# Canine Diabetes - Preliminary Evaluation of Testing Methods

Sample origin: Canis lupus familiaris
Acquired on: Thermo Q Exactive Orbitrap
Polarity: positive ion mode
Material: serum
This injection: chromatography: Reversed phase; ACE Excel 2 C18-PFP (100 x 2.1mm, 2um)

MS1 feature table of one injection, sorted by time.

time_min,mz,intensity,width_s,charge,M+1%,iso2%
12.58,476.276,6.8e5,2,1,27,-
12.58,688.520,1.8e5,9,-,-,-
12.58,512.870,2.0e5,8,-,-,-
12.59,99.014,1.7e5,4,-,-,-
12.60,502.292,2.8e5,3,1,33,-
12.61,500.276,1.1e6,2,1,25,-
12.61,269.615,2.9e5,2,2,23,-
12.61,99.014,1.8e5,6,-,-,-
12.61,426.323,2.2e5,9,-,-,-
12.62,211.132,4.9e5,2,1,14,-
12.62,219.112,3.8e5,2,1,13,-
12.62,263.102,2.7e5,2,1,17,-
12.63,341.146,1.9e5,2,-,-,-
12.64,288.622,2.7e5,2,2,32,-
12.65,278.638,1.4e6,2,2,28,-
12.65,287.625,7.3e5,2,2,33,-
12.65,286.625,3.7e5,2,2,36,-
12.65,499.371,3.5e5,10,-,-,-
12.65,594.431,2.8e5,10,2,59,-
12.65,540.305,8.0e5,2,1,29,-
12.66,104.107,9.0e5,5,-,-,-
12.67,268.226,2.4e5,2,1,20,-
12.67,298.126,3.4e5,3,-,-,-
12.68,298.625,9.3e5,2,2,33,-
12.68,300.622,7.0e5,2,2,37,-
12.68,494.323,6.8e5,6,1,24,-
12.68,70.012,2.9e5,2,-,-,-
12.68,499.872,2.0e5,10,-,-,-
12.69,180.101,2.7e5,2,1,13,-
12.70,219.195,1.9e5,2,-,-,-
12.70,368.278,3.1e5,3,1,22,-
12.71,512.333,2.9e5,2,1,27,-
12.71,99.014,1.9e5,8,-,-,-
12.71,356.278,9.1e5,3,1,20,-
12.71,82.022,2.9e5,23,-,-,-
12.73,70.012,2.7e5,9,-,-,-
12.73,545.341,2.4e5,4,1,23,-
12.74,89.008,5.4e5,10,-,-,-
12.75,91.008,2.0e5,19,-,-,-
12.75,502.292,3.8e5,3,1,26,-
12.75,572.417,2.6e5,10,2,64,-
12.76,208.098,1.0e6,2,2,26,-
12.76,520.339,6.0e5,4,1,29,-
12.76,111.051,1.7e5,6,-,-,-
12.76,437.192,4.7e5,3,1,28,-
12.76,415.211,2.0e5,3,1,33,-
12.76,197.153,1.9e5,6,1,17,-
12.77,477.357,2.8e5,8,-,-,-
12.77,219.137,1.8e5,2,2,29,-
12.77,89.507,1.4e6,1,-,-,-
12.77,299.257,2.8e5,3,1,21,-
12.77,281.247,2.1e5,2,1,20,-
12.77,92.503,1.9e5,5,-,-,-
12.78,197.536,2.1e5,3,2,28,-
12.79,89.008,5.0e5,4,-,-,-
12.79,275.625,4.8e5,6,2,27,-
12.79,296.138,2.0e5,3,-,-,-
12.80,104.107,4.8e5,6,1,4,-
12.80,516.305,3.7e5,5,1,25,-
12.80,274.625,3.3e5,5,2,31,-
12.80,266.638,8.8e5,6,-,-,-
12.80,92.503,1.8e5,2,-,-,-
12.80,382.294,3.6e5,3,1,24,-
12.81,550.405,2.7e5,8,2,55,-
12.82,192.103,8.8e5,2,2,24,-
12.82,201.109,1.8e5,2,2,28,-
12.83,89.008,5.0e5,4,-,-,-
12.84,227.200,2.0e5,3,-,-,-
12.84,510.354,4.1e5,3,-,-,-
12.84,276.622,2.1e5,3,-,-,-
12.85,267.140,2.6e5,6,2,19,-
12.86,110.990,1.8e5,2,-,-,-
12.86,223.132,9.8e5,2,1,13,-
12.86,344.278,3.1e5,3,1,22,-
12.87,482.322,2.0e5,3,1,30,-
12.88,478.292,9.0e5,2,1,27,5
12.88,89.008,5.8e5,3,-,-,-
12.88,70.012,2.5e5,7,-,-,-
12.88,91.027,3.1e5,14,-,-,-
12.89,251.163,2.1e5,2,1,18,-
12.89,455.344,1.8e5,8,-,-,-
12.89,299.218,2.2e5,3,1,18,-
12.89,294.263,1.8e5,2,1,18,-
12.90,91.008,2.2e5,7,-,-,-
12.91,110.522,1.2e6,98,-,-,-
12.91,502.292,7.5e5,2,1,31,-
12.91,91.008,2.2e5,4,-,-,-
12.91,92.503,2.0e5,7,-,-,-
12.92,281.174,2.1e5,2,-,-,-
12.92,526.292,1.0e6,2,1,32,6
12.92,89.008,5.6e5,2,-,-,-
12.93,282.623,2.1e5,2,2,32,-
12.93,528.390,1.8e5,7,1,21,-
12.94,185.153,2.8e5,6,1,15,-
12.94,584.370,2.1e5,3,1,34,-
12.94,92.503,1.7e5,1,-,-,-
12.94,227.124,2.0e5,2,2,22,-
12.95,219.137,6.9e5,2,2,30,-
12.95,281.247,6.4e5,2,1,22,-
12.95,317.268,5.8e5,2,1,23,-
12.95,229.121,2.1e5,2,2,34,-
12.95,228.124,5.5e5,3,2,27,-
12.95,255.192,2.7e5,3,-,-,-
12.95,339.250,2.2e5,2,1,29,-
12.95,92.503,2.0e5,1,-,-,-
12.95,233.210,2.5e5,2,1,15,-
12.96,484.384,1.9e5,6,1,31,-
12.97,289.630,7.7e5,3,2,34,-
12.97,287.632,9.2e5,3,2,33,-
12.97,287.134,3.1e5,3,-,-,-
12.97,184.073,1.9e5,3,-,-,-
12.98,280.148,8.0e5,3,2,20,-
12.98,300.632,7.9e5,2,2,32,-
12.98,291.646,1.0e6,2,2,30,-
12.98,299.632,3.1e5,2,2,34,-
12.99,566.320,6.0e5,3,1,29,-
12.99,233.189,4.1e5,2,1,17,-
12.99,301.630,3.2e5,2,2,39,-
12.99,303.646,4.5e5,2,2,26,-
12.99,312.632,3.0e5,2,2,33,-
12.99,99.014,2.0e5,16,-,-,-
12.99,590.320,1.8e5,2,1,42,-
13.00,370.294,9.1e5,3,1,24,-
13.01,440.357,2.8e5,6,1,29,-
13.01,277.215,2.3e5,2,1,20,-
13.01,91.008,2.0e5,3,-,-,-
13.01,250.118,4.8e5,2,1,14,-
13.02,89.008,5.3e5,5,-,-,-
13.03,259.190,3.1e5,2,1,16,-
13.03,140.068,1.4e6,6,1,6,-
13.03,267.609,6.4e5,2,2,32,-
13.03,268.607,2.6e5,3,2,32,-
13.03,500.273,2.0e5,3,1,25,-
13.03,279.136,1.8e5,2,-,-,-
13.04,258.623,7.2e5,3,2,25,-
13.04,291.609,4.0e5,3,2,32,-
13.04,266.609,3.3e5,2,2,32,-
13.04,282.623,5.8e5,2,2,29,-
13.04,270.623,3.6e5,2,2,28,-
13.04,91.008,2.5e5,4,-,-,-
13.04,290.609,2.2e5,2,-,-,-
13.04,279.609,2.9e5,2,2,36,-
13.04,92.503,2.0e5,4,-,-,-
13.04,401.286,1.8e5,5,1,23,-
13.05,89.008,5.3e5,3,-,-,-
13.05,396.331,3.6e5,5,1,24,-
13.05,116.524,2.8e5,26,-,-,-
13.05,197.189,2.1e5,10,-,-,-
13.06,70.012,2.1e5,7,-,-,-
13.07,494.323,4.3e5,3,1,29,-
13.08,209.153,8.6e5,3,1,13,-
13.09,590.320,4.1e5,3,1,32,5
13.10,303.646,7.9e5,3,2,40,-
13.10,311.632,3.5e5,2,2,34,-
13.10,313.630,2.8e5,3,2,47,-
13.10,357.260,2.2e5,6,1,28,-
13.10,312.632,7.7e5,3,2,35,-
13.10,570.344,6.5e5,3,1,14,-
13.10,292.148,4.8e5,4,-,-,-
13.10,311.134,1.8e5,2,-,-,-
13.10,352.305,4.3e5,6,1,23,-
13.11,299.633,7.4e5,3,2,36,-
13.11,301.630,6.5e5,3,2,39,-
13.11,551.312,3.1e5,3,2,71,-
13.11,299.134,3.0e5,3,-,-,-
13.11,335.278,2.2e5,5,1,24,-
13.11,563.313,1.9e5,2,1,40,-
13.11,566.320,9.1e5,3,1,35,-
13.11,120.025,5.8e5,4,-,-,-
13.11,84.057,2.2e5,4,-,-,-
13.11,572.299,2.1e5,2,2,57,-
13.11,546.798,1.8e5,2,-,-,-
13.12,290.132,7.9e5,4,-,-,-
13.12,548.299,7.4e5,3,-,-,-
13.12,539.312,6.8e5,3,1,24,-
13.12,290.630,4.3e5,4,1,28,-
13.12,560.298,4.0e5,3,2,60,-
13.12,549.797,2.4e5,2,2,67,-
13.12,547.798,2.1e5,3,-,-,-
13.12,121.023,2.6e5,4,-,-,-
13.12,280.649,4.1e5,4,-,-,-
13.12,271.657,2.1e5,4,2,37,-
13.13,547.299,3.2e5,3,-,-,-
13.13,286.635,2.0e5,4,-,-,-
13.13,265.216,1.8e5,2,1,13,-
13.13,539.813,4.1e5,3,1,14,-
13.13,528.308,3.4e5,2,1,32,-
13.13,197.153,2.0e5,6,-,-,-
13.13,287.134,1.1e6,4,-,-,-
13.13,548.799,5.6e5,3,2,82,-
13.13,295.189,3.0e5,3,1,20,-
13.14,239.127,7.3e5,2,1,13,-
13.14,228.268,5.7e5,7,-,-,-
13.15,104.107,7.9e5,7,-,-,-
13.15,263.200,3.9e5,2,1,16,-
13.15,308.279,3.6e5,6,1,21,-
13.15,291.252,2.4e5,6,-,-,-
13.16,89.008,4.5e5,1,-,-,-
13.17,102.532,3.2e5,23,-,-,-
13.17,89.008,5.6e5,2,-,-,-
